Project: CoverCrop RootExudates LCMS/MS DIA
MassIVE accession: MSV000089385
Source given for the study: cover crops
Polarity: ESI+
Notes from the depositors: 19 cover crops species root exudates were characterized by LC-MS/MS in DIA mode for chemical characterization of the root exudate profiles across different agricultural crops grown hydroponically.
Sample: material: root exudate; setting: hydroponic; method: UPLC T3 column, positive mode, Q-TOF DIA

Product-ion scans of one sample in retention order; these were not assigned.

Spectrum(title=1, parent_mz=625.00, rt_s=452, mz_values=[609.1588, 555.1839, 437.1570, 429.1891, 397.1874, 357.1678, 300.2691, 298.2534, 286.2530, 279.0950, 268.2060, 265.1077, 256.2073, 229.0485, 207.0656, 201.0476, 149.0238, 84.9601], intensity_values=[36, 38, 57, 58, 21, 23, 63, 44, 43, 33, 37, 92, 33, 29, 100, 33, 74, 31])

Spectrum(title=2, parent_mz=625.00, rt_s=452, mz_values=[611.1744, 609.1589, 555.1843, 437.1576, 429.1893, 424.1739, 300.2686, 298.2531, 286.2536, 279.0937, 268.2074, 265.1079, 256.2060, 229.0481, 207.0656, 201.0467, 149.0235, 84.9599], intensity_values=[22, 36, 30, 71, 47, 31, 63, 41, 48, 36, 28, 88, 29, 28, 100, 29, 68, 30])

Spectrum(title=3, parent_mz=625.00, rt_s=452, mz_values=[611.1744, 609.1581, 555.1833, 437.1567, 429.1874, 424.1737, 300.2683, 298.2531, 286.2529, 279.0936, 268.2068, 265.1068, 256.2057, 229.0480, 207.0652, 201.0465, 149.0231, 84.9598], intensity_values=[27, 50, 26, 77, 35, 43, 76, 44, 50, 35, 29, 87, 34, 36, 100, 31, 71, 34])

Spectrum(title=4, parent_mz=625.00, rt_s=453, mz_values=[611.1737, 609.1584, 437.1578, 424.1731, 413.1243, 327.1792, 300.2689, 298.2537, 286.2523, 279.0938, 268.2056, 265.1073, 256.2067, 229.0478, 207.0654, 201.0471, 149.0234, 84.9601], intensity_values=[37, 71, 78, 41, 35, 24, 73, 46, 42, 36, 23, 87, 24, 40, 100, 33, 75, 30])

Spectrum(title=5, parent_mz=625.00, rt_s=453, mz_values=[611.1723, 609.1577, 569.1990, 437.1571, 429.1306, 424.1742, 413.1234, 327.1784, 300.2685, 298.2534, 286.2534, 279.0938, 265.1074, 229.0474, 207.0657, 201.0466, 149.0237, 84.9600], intensity_values=[42, 100, 27, 75, 27, 28, 42, 27, 67, 40, 44, 31, 80, 46, 98, 29, 73, 30])

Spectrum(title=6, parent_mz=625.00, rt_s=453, mz_values=[611.1737, 610.1609, 609.1582, 569.1989, 437.1575, 429.1310, 413.1235, 339.1220, 300.2689, 298.2533, 288.2683, 286.2537, 265.1073, 229.0481, 207.0654, 201.0471, 149.0235, 84.9603], intensity_values=[33, 27, 100, 31, 58, 26, 44, 35, 55, 27, 27, 30, 66, 43, 81, 23, 59, 24])

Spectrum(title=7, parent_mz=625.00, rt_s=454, mz_values=[611.1718, 610.1617, 609.1580, 569.1991, 437.1565, 429.1310, 413.1226, 339.1215, 333.1046, 300.2686, 298.2534, 288.2686, 286.2536, 279.0944, 265.1074, 229.0474, 207.0658, 149.0238], intensity_values=[30, 29, 100, 37, 45, 29, 41, 69, 41, 47, 23, 29, 25, 28, 60, 40, 75, 52])

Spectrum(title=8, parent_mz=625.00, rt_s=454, mz_values=[611.1720, 610.1627, 609.1581, 569.2001, 437.1574, 429.1310, 413.1229, 399.1992, 339.1214, 333.1043, 300.2681, 298.2534, 288.2692, 286.2533, 265.1073, 229.0480, 207.0655, 149.0234], intensity_values=[27, 29, 98, 39, 36, 27, 40, 32, 100, 66, 42, 22, 29, 22, 57, 39, 73, 50])

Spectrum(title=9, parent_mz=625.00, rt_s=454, mz_values=[611.1721, 610.1622, 609.1581, 569.1984, 437.1576, 429.1314, 413.1236, 399.1998, 339.1215, 333.1046, 300.2687, 288.2687, 279.0943, 265.1075, 229.0475, 207.0655, 201.0475, 149.0239], intensity_values=[17, 22, 77, 27, 25, 18, 31, 33, 100, 67, 31, 20, 18, 48, 26, 58, 18, 39])

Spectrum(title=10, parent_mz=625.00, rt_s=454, mz_values=[610.1613, 609.1586, 569.1982, 437.1572, 413.1233, 399.1990, 339.1216, 333.1044, 300.2691, 298.2533, 288.2689, 265.1072, 254.2477, 236.1434, 229.0474, 207.0658, 201.0473, 149.0234], intensity_values=[20, 79, 22, 24, 31, 32, 100, 70, 32, 17, 17, 49, 19, 17, 24, 53, 17, 36])

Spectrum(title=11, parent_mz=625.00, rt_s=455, mz_values=[610.1611, 609.1572, 569.1974, 437.1566, 413.1229, 399.1995, 339.1212, 333.1040, 300.2685, 298.2522, 286.2530, 265.1072, 254.2477, 236.1434, 229.0474, 207.0653, 201.0470, 149.0233], intensity_values=[21, 81, 17, 28, 30, 27, 100, 71, 36, 18, 20, 56, 22, 24, 26, 63, 17, 41])

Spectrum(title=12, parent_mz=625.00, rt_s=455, mz_values=[610.1613, 609.1577, 437.1568, 413.1227, 399.1991, 339.1212, 333.1045, 312.2686, 300.2690, 298.2536, 279.0945, 265.1074, 254.2481, 236.1437, 229.0476, 207.0653, 201.0473, 149.0234], intensity_values=[27, 100, 38, 37, 25, 95, 67, 24, 53, 22, 22, 62, 20, 39, 29, 69, 22, 47])

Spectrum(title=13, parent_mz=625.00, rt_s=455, mz_values=[610.1626, 609.1578, 437.1577, 413.1237, 339.1217, 333.1045, 312.2686, 300.2689, 298.2533, 288.2688, 286.2531, 279.0933, 265.1078, 236.1431, 229.0479, 207.0656, 201.0468, 149.0236], intensity_values=[29, 100, 45, 40, 79, 50, 34, 64, 24, 20, 21, 22, 70, 42, 33, 75, 22, 47])

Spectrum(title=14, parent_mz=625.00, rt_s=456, mz_values=[610.1611, 609.1575, 437.1576, 413.1228, 339.1208, 333.1040, 312.2688, 300.2685, 298.2531, 288.2684, 286.2527, 279.0943, 265.1070, 236.1432, 229.0480, 207.0654, 201.0468, 149.0235], intensity_values=[29, 100, 50, 41, 52, 33, 38, 74, 24, 20, 22, 25, 70, 48, 36, 80, 23, 53])

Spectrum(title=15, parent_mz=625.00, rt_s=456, mz_values=[610.1620, 609.1570, 509.1423, 437.1579, 413.1233, 339.1217, 312.2681, 300.2684, 298.2534, 286.2533, 279.0936, 265.1071, 256.2067, 236.1430, 229.0479, 207.0657, 201.0470, 149.0233], intensity_values=[30, 100, 26, 55, 42, 32, 43, 76, 27, 26, 26, 78, 24, 44, 35, 85, 26, 58])

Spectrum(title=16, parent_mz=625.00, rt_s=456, mz_values=[610.1611, 609.1575, 509.1418, 437.1578, 413.1233, 409.1841, 312.2686, 300.2694, 298.2531, 286.2535, 279.0935, 265.1074, 256.2057, 236.1441, 229.0481, 207.0657, 149.0235, 84.9599], intensity_values=[28, 100, 43, 61, 42, 25, 41, 76, 29, 26, 26, 95, 31, 38, 38, 95, 67, 25])

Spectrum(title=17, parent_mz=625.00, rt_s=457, mz_values=[609.1582, 569.1968, 509.1434, 437.1582, 413.1234, 409.1847, 312.2689, 300.2695, 298.2525, 279.0942, 265.1075, 256.2060, 236.1444, 229.0473, 207.0654, 201.0468, 149.0237, 145.1012], intensity_values=[79, 26, 58, 60, 37, 26, 42, 63, 27, 33, 100, 34, 27, 34, 92, 30, 66, 29])

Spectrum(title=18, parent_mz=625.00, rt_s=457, mz_values=[609.1579, 569.1981, 565.3453, 509.1427, 437.1573, 413.1230, 397.1856, 312.2693, 300.2687, 298.2539, 279.0939, 265.1072, 256.2060, 229.0480, 207.0658, 201.0465, 149.0236, 145.1010], intensity_values=[65, 33, 26, 90, 64, 35, 31, 44, 58, 28, 32, 100, 31, 28, 93, 27, 65, 31])

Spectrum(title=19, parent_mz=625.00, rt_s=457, mz_values=[611.1730, 609.1583, 569.1996, 565.3455, 510.1458, 509.1417, 439.3567, 437.1573, 413.1232, 397.1845, 312.2683, 300.2686, 298.2529, 279.0933, 265.1075, 207.0657, 201.0475, 149.0236], intensity_values=[26, 32, 23, 59, 23, 100, 27, 39, 20, 26, 25, 39, 19, 21, 77, 62, 18, 45])

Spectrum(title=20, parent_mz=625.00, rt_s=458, mz_values=[611.1730, 609.1578, 569.1978, 566.3488, 565.3457, 510.1453, 509.1415, 439.3568, 437.1567, 413.1235, 397.1841, 312.2686, 300.2681, 265.1074, 263.0920, 207.0654, 201.0469, 149.0231], intensity_values=[24, 16, 15, 22, 76, 25, 100, 34, 24, 13, 17, 14, 22, 57, 13, 41, 13, 31])

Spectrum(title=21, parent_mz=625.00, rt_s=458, mz_values=[611.1736, 609.1588, 597.3770, 566.3489, 565.3458, 510.1457, 509.1420, 440.3601, 439.3569, 437.1572, 413.1237, 397.1841, 300.2689, 265.1075, 263.0921, 207.0659, 189.0546, 149.0234], intensity_values=[20, 11, 10, 21, 75, 25, 100, 9, 32, 13, 10, 11, 15, 43, 11, 30, 10, 23])

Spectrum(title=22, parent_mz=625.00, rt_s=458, mz_values=[611.3028, 611.1731, 609.1577, 597.3775, 566.3477, 565.3456, 510.1450, 509.1414, 439.3569, 437.1571, 421.3459, 413.1232, 300.2683, 265.1075, 263.0916, 207.0655, 189.0553, 149.0237], intensity_values=[8, 16, 8, 8, 18, 61, 25, 100, 26, 8, 9, 9, 12, 39, 10, 25, 9, 20])

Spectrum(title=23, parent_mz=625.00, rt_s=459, mz_values=[611.3022, 611.1732, 609.1577, 566.3483, 565.3453, 510.1452, 509.1414, 469.1497, 439.3566, 413.1232, 355.0817, 300.2687, 266.1908, 265.1072, 263.0915, 207.0653, 189.0547, 149.0235], intensity_values=[8, 12, 7, 12, 43, 25, 100, 8, 18, 10, 7, 12, 7, 36, 11, 24, 9, 20])

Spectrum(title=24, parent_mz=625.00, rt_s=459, mz_values=[611.3032, 611.1735, 609.1588, 566.3483, 565.3459, 510.1452, 509.1420, 469.1501, 439.3566, 413.1239, 300.2693, 266.1911, 265.1076, 263.0919, 229.0502, 207.0654, 189.0551, 149.0236], intensity_values=[7, 12, 8, 7, 27, 24, 100, 7, 11, 13, 13, 10, 37, 11, 11, 27, 9, 22])

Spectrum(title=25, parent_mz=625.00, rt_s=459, mz_values=[611.1730, 609.1587, 565.3453, 510.1457, 509.1415, 413.1233, 397.1846, 355.0812, 300.2685, 279.0931, 266.1907, 265.1075, 263.0921, 229.0508, 207.0654, 201.0473, 189.0548, 149.0234], intensity_values=[16, 11, 17, 24, 100, 22, 10, 10, 21, 9, 15, 43, 10, 23, 38, 10, 11, 30])

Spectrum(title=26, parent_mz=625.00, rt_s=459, mz_values=[611.1739, 609.1581, 510.1451, 509.1420, 453.1877, 413.1232, 397.1842, 355.0814, 312.2693, 300.2688, 279.0932, 266.1901, 265.1072, 229.0520, 207.0655, 189.0557, 149.0235, 84.9597], intensity_values=[27, 18, 24, 100, 15, 44, 18, 15, 13, 38, 12, 21, 52, 48, 55, 14, 42, 12])

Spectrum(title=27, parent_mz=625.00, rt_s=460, mz_values=[611.1719, 609.1571, 510.1462, 509.1417, 453.1880, 413.1228, 397.1837, 355.0811, 312.2677, 300.2683, 279.0932, 268.2065, 266.1908, 265.1070, 229.0523, 207.0653, 201.0468, 149.0235], intensity_values=[40, 28, 26, 100, 23, 79, 28, 24, 20, 56, 21, 19, 27, 70, 91, 88, 21, 62])

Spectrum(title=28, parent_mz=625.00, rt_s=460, mz_values=[611.1729, 609.1578, 510.1457, 509.1414, 453.1862, 413.1230, 399.1983, 397.1841, 355.0813, 312.2692, 300.2687, 279.0945, 268.2052, 266.1908, 265.1075, 229.0521, 207.0655, 149.0234], intensity_values=[39, 32, 23, 100, 21, 91, 35, 34, 27, 21, 57, 21, 23, 24, 70, 97, 92, 69])

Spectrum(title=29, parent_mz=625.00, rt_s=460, mz_values=[611.1728, 609.1570, 510.1454, 509.1415, 413.1225, 399.1980, 397.1840, 355.0814, 314.2844, 312.2693, 300.2687, 279.0944, 268.2061, 265.1068, 229.0526, 207.0650, 189.0559, 149.0232], intensity_values=[29, 22, 25, 100, 68, 71, 26, 22, 16, 16, 40, 17, 19, 56, 77, 68, 17, 55])

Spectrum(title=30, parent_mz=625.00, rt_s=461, mz_values=[611.1735, 609.1584, 569.1968, 510.1456, 509.1418, 413.1234, 400.2033, 399.1992, 397.1847, 355.0807, 314.2851, 300.2683, 268.2066, 265.1071, 229.0524, 207.0654, 189.0554, 149.0237], intensity_values=[14, 14, 12, 20, 85, 42, 18, 100, 18, 13, 12, 23, 12, 37, 43, 43, 11, 35])

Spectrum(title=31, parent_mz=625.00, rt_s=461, mz_values=[609.1576, 569.1971, 510.1445, 509.1413, 413.1227, 400.2015, 399.1983, 397.1846, 355.0803, 329.1352, 314.2843, 300.2682, 283.1154, 268.2061, 265.1070, 229.0529, 207.0650, 149.0233], intensity_values=[6, 8, 12, 47, 19, 18, 100, 8, 7, 7, 6, 10, 7, 6, 18, 19, 21, 17])

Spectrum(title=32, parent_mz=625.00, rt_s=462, mz_values=[569.1993, 510.1448, 509.1417, 413.1232, 400.2025, 399.4010, 399.1990, 343.1363, 330.1404, 329.1360, 300.2687, 283.1153, 265.1072, 229.0532, 207.0653, 149.0233, 129.0186, 105.0336], intensity_values=[4, 4, 15, 7, 21, 4, 100, 5, 3, 18, 4, 7, 6, 6, 8, 7, 6, 5])

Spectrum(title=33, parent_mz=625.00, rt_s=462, mz_values=[509.1421, 413.1235, 401.2046, 400.2025, 399.4012, 399.1995, 343.1369, 330.1399, 329.1362, 327.1420, 283.1158, 265.1075, 229.0542, 207.0651, 185.0815, 149.0239, 129.0186, 105.0337], intensity_values=[9, 5, 3, 22, 4, 100, 5, 5, 29, 3, 8, 4, 5, 7, 4, 5, 7, 7])

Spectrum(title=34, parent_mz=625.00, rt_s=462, mz_values=[509.1418, 413.1231, 401.2047, 400.2024, 399.4009, 399.1992, 343.1366, 330.1392, 329.1360, 327.1418, 283.1154, 265.1068, 229.0536, 207.0650, 185.0807, 149.0236, 129.0188, 105.0336], intensity_values=[5, 4, 3, 22, 4, 100, 5, 8, 44, 3, 8, 4, 4, 6, 4, 5, 7, 10])

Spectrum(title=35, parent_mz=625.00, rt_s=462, mz_values=[413.1234, 400.2028, 399.4014, 399.1997, 343.1365, 330.1397, 329.1366, 323.1471, 300.2689, 283.1157, 265.1075, 229.0531, 207.0653, 149.0238, 141.0702, 129.0184, 105.0339, 77.0389], intensity_values=[4, 22, 4, 100, 6, 11, 59, 4, 4, 7, 4, 4, 7, 4, 4, 6, 15, 4])

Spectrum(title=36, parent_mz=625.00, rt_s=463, mz_values=[413.1234, 400.2024, 399.1990, 343.1364, 330.1394, 329.1365, 323.1464, 283.1150, 265.1074, 229.0525, 207.0654, 169.1015, 149.0240, 141.0701, 129.0184, 128.0618, 105.0338, 77.0387], intensity_values=[5, 20, 100, 6, 16, 80, 9, 6, 5, 5, 8, 5, 5, 6, 5, 5, 22, 6])

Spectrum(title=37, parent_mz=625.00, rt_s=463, mz_values=[413.1237, 400.2026, 399.1990, 398.2411, 343.1361, 330.1397, 329.1366, 323.1466, 265.1073, 229.0551, 207.0655, 169.1012, 154.0772, 149.0239, 141.0699, 128.0621, 105.0338, 77.0387], intensity_values=[6, 18, 94, 8, 6, 21, 100, 17, 6, 7, 10, 6, 7, 7, 8, 6, 28, 8])

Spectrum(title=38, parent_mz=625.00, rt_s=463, mz_values=[413.1230, 400.2024, 399.1987, 398.2411, 330.1394, 329.1361, 323.1462, 300.2687, 265.1070, 229.0544, 207.0651, 169.1010, 154.0777, 149.0236, 141.0698, 128.0623, 105.0336, 77.0388], intensity_values=[6, 14, 77, 12, 20, 100, 23, 5, 7, 6, 11, 6, 7, 7, 8, 7, 27, 8])

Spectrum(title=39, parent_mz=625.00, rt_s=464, mz_values=[413.1227, 400.2027, 399.1990, 398.2416, 330.1397, 329.1364, 323.1467, 300.2694, 265.1074, 207.0655, 169.1015, 154.0775, 149.0240, 141.0703, 128.0624, 115.0546, 105.0339, 77.0388], intensity_values=[6, 16, 88, 15, 19, 100, 28, 6, 9, 13, 6, 6, 8, 9, 7, 6, 27, 7])

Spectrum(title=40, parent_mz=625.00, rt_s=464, mz_values=[413.1228, 400.2029, 399.1988, 398.2411, 343.1362, 330.1396, 329.1362, 323.1467, 300.2690, 265.1073, 229.0549, 207.0655, 169.1011, 149.0236, 141.0704, 128.0624, 105.0337, 77.0390], intensity_values=[6, 19, 100, 13, 6, 13, 77, 26, 6, 9, 7, 13, 5, 8, 7, 5, 20, 5])

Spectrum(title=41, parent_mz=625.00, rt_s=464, mz_values=[617.1848, 569.1998, 413.1233, 400.2028, 399.1992, 398.2416, 343.1370, 330.1398, 329.1364, 327.1421, 323.1469, 300.2693, 265.1079, 229.0545, 207.0658, 149.0239, 141.0705, 105.0338], intensity_values=[4, 6, 5, 19, 100, 8, 6, 8, 45, 4, 17, 5, 8, 5, 11, 6, 4, 12])

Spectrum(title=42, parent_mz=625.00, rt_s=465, mz_values=[617.1850, 569.1993, 413.1236, 400.2028, 399.1993, 398.2416, 343.1363, 330.1392, 329.1361, 327.1427, 323.1469, 300.2688, 265.1074, 229.0539, 207.0653, 149.0237, 139.0032, 105.0338], intensity_values=[4, 8, 4, 20, 100, 5, 5, 4, 25, 3, 11, 5, 7, 4, 10, 5, 3, 7])

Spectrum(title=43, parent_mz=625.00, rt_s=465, mz_values=[617.1849, 570.2035, 569.1995, 413.1239, 400.2028, 399.4012, 399.1991, 343.1371, 329.1362, 327.1411, 323.1470, 300.2692, 265.1075, 229.0516, 207.0656, 149.0238, 139.0029, 105.0338], intensity_values=[6, 4, 13, 4, 19, 3, 100, 5, 15, 4, 6, 5, 7, 4, 10, 6, 3, 4])

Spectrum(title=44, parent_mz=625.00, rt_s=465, mz_values=[617.1844, 570.2022, 569.1995, 413.1230, 400.2024, 399.4013, 399.1989, 343.1366, 329.1364, 327.1416, 323.1465, 312.2691, 300.2696, 265.1070, 207.0655, 149.0236, 139.0028, 105.0339], intensity_values=[8, 4, 17, 3, 19, 3, 100, 5, 9, 6, 4, 3, 6, 8, 11, 7, 3, 3])

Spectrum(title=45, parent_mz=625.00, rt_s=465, mz_values=[617.1843, 583.2372, 570.2026, 569.1995, 523.1584, 453.1153, 413.1236, 400.2026, 399.1990, 343.1364, 329.1372, 327.1417, 313.1411, 312.2689, 300.2692, 265.1076, 207.0656, 149.0237], intensity_values=[12, 4, 7, 24, 4, 3, 4, 18, 100, 4, 6, 11, 5, 5, 7, 11, 15, 8])

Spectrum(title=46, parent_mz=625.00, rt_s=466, mz_values=[617.1847, 583.2377, 570.2019, 569.1993, 523.1573, 453.1153, 400.2028, 399.1992, 327.1415, 313.1418, 312.2691, 302.3016, 300.2688, 265.1078, 219.1752, 207.0657, 201.0470, 149.0235], intensity_values=[16, 6, 9, 32, 6, 5, 19, 100, 21, 9, 7, 8, 10, 15, 8, 20, 5, 12])

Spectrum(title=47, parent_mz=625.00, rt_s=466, mz_values=[617.1848, 583.2379, 570.2026, 569.1998, 523.1581, 400.2027, 399.1993, 327.1416, 313.1418, 312.2686, 302.3044, 300.2688, 279.0951, 265.1077, 219.1748, 207.0660, 149.0240, 84.9601], intensity_values=[21, 8, 10, 39, 7, 18, 100, 35, 12, 9, 23, 15, 6, 20, 15, 25, 15, 6])

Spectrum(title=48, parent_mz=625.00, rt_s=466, mz_values=[617.1851, 583.2372, 570.2023, 569.1994, 400.2025, 399.1992, 333.2036, 327.1412, 313.1422, 312.2688, 302.3047, 300.2695, 279.0939, 265.1074, 219.1745, 207.0654, 201.0467, 149.0235], intensity_values=[26, 10, 10, 39, 17, 100, 11, 46, 16, 10, 38, 18, 9, 23, 20, 28, 9, 16])

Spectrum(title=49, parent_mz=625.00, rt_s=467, mz_values=[617.1849, 583.2394, 570.2029, 569.1994, 453.1152, 400.2026, 399.1986, 333.2038, 327.1413, 313.1414, 312.2690, 302.3048, 300.2688, 265.1076, 219.1749, 215.0917, 207.0655, 149.0237], intensity_values=[32, 9, 10, 38, 10, 18, 100, 22, 58, 18, 12, 52, 21, 29, 20, 9, 33, 20])

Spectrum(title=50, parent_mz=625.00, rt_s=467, mz_values=[617.1834, 569.1979, 453.1151, 400.2024, 399.1989, 333.2036, 329.1372, 327.1412, 323.1470, 313.1414, 312.2692, 302.3047, 300.2687, 265.1074, 219.1746, 215.0919, 207.0654, 149.0236], intensity_values=[33, 33, 15, 18, 100, 33, 19, 69, 16, 16, 12, 46, 23, 37, 13, 15, 36, 23])

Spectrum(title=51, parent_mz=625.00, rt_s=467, mz_values=[617.1838, 609.1581, 576.4344, 569.1977, 453.1151, 400.2025, 399.1988, 333.2037, 329.1364, 327.1415, 323.1470, 313.1427, 302.3039, 300.2690, 265.1077, 215.0915, 207.0654, 149.0235], intensity_values=[29, 13, 14, 28, 20, 17, 100, 37, 35, 75, 24, 12, 28, 23, 36, 19, 35, 23])

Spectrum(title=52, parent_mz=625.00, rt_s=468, mz_values=[617.1845, 609.1573, 601.1317, 576.4343, 569.1964, 453.1151, 400.2022, 399.1990, 333.2036, 329.1363, 327.1416, 323.1470, 302.3026, 300.2686, 265.1072, 215.0917, 207.0654, 149.0236], intensity_values=[25, 22, 15, 19, 29, 28, 19, 100, 31, 57, 82, 27, 17, 20, 42, 21, 39, 27])

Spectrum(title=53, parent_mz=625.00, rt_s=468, mz_values=[617.1832, 609.1577, 601.1313, 576.4348, 569.1949, 453.1154, 413.1231, 400.2020, 399.1989, 333.2037, 329.1364, 327.1415, 323.1472, 300.2682, 265.1070, 215.0916, 207.0654, 149.0233], intensity_values=[21, 35, 29, 19, 31, 37, 20, 17, 100, 21, 71, 80, 26, 19, 46, 26, 45, 35])

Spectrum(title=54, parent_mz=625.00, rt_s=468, mz_values=[617.1844, 609.1582, 601.1318, 569.1951, 453.1154, 413.1230, 400.2027, 399.1991, 355.0820, 329.1367, 327.1416, 323.1470, 300.2687, 265.1074, 258.2796, 215.0916, 207.0652, 149.0234], intensity_values=[20, 47, 46, 38, 47, 29, 17, 100, 17, 84, 74, 24, 20, 54, 19, 31, 49, 41])

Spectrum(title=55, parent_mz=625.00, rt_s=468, mz_values=[609.1577, 602.1356, 601.1313, 569.1940, 453.1157, 413.1229, 399.1988, 355.0808, 329.1363, 327.1412, 323.1466, 300.2683, 297.0407, 265.1075, 258.2797, 215.0918, 207.0655, 149.0237], intensity_values=[58, 24, 81, 50, 64, 43, 100, 27, 90, 64, 19, 22, 19, 69, 23, 40, 60, 54])

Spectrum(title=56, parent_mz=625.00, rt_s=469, mz_values=[609.1578, 602.1353, 601.1317, 569.1956, 539.2105, 453.1159, 413.1230, 399.1991, 355.0816, 329.1364, 327.1413, 300.2691, 297.0394, 265.1078, 229.0476, 215.0919, 207.0656, 149.0237], intensity_values=[55, 31, 100, 45, 20, 69, 50, 65, 30, 61, 38, 20, 22, 68, 20, 45, 64, 57])

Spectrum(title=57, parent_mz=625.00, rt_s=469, mz_values=[609.1570, 602.1352, 601.1307, 569.1945, 539.2097, 453.1146, 413.1228, 399.1985, 355.0809, 329.1365, 327.1418, 297.0393, 268.2638, 265.1072, 229.0473, 215.0912, 207.0652, 149.0235], intensity_values=[38, 31, 100, 35, 16, 60, 47, 31, 26, 29, 18, 19, 18, 56, 19, 37, 54, 48])

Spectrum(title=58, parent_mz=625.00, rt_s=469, mz_values=[609.1576, 602.1355, 601.1315, 569.1948, 453.1150, 413.1231, 399.1988, 355.0810, 329.1365, 297.0391, 289.1147, 268.2637, 265.1071, 229.0474, 215.0914, 207.0654, 189.0551, 149.0234], intensity_values=[32, 31, 100, 29, 58, 46, 17, 26, 15, 19, 17, 21, 55, 18, 37, 51, 14, 46])

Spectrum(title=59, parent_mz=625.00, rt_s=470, mz_values=[609.1569, 602.1349, 601.1312, 569.1934, 454.1187, 453.1154, 413.1230, 355.0810, 300.2685, 297.0391, 289.1151, 268.2632, 265.1072, 229.0473, 215.0915, 207.0655, 189.0547, 149.0236], intensity_values=[39, 30, 100, 29, 13, 61, 48, 27, 14, 19, 21, 23, 64, 19, 44, 57, 15, 50])

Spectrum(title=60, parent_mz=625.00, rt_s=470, mz_values=[610.1608, 609.1575, 602.1341, 601.1315, 573.1732, 569.1908, 453.1152, 413.1230, 355.0811, 300.2687, 297.0391, 289.1147, 268.2638, 265.1075, 229.0475, 215.0914, 207.0652, 149.0235], intensity_values=[17, 58, 28, 100, 22, 34, 71, 50, 28, 18, 20, 29, 26, 84, 20, 56, 70, 61])
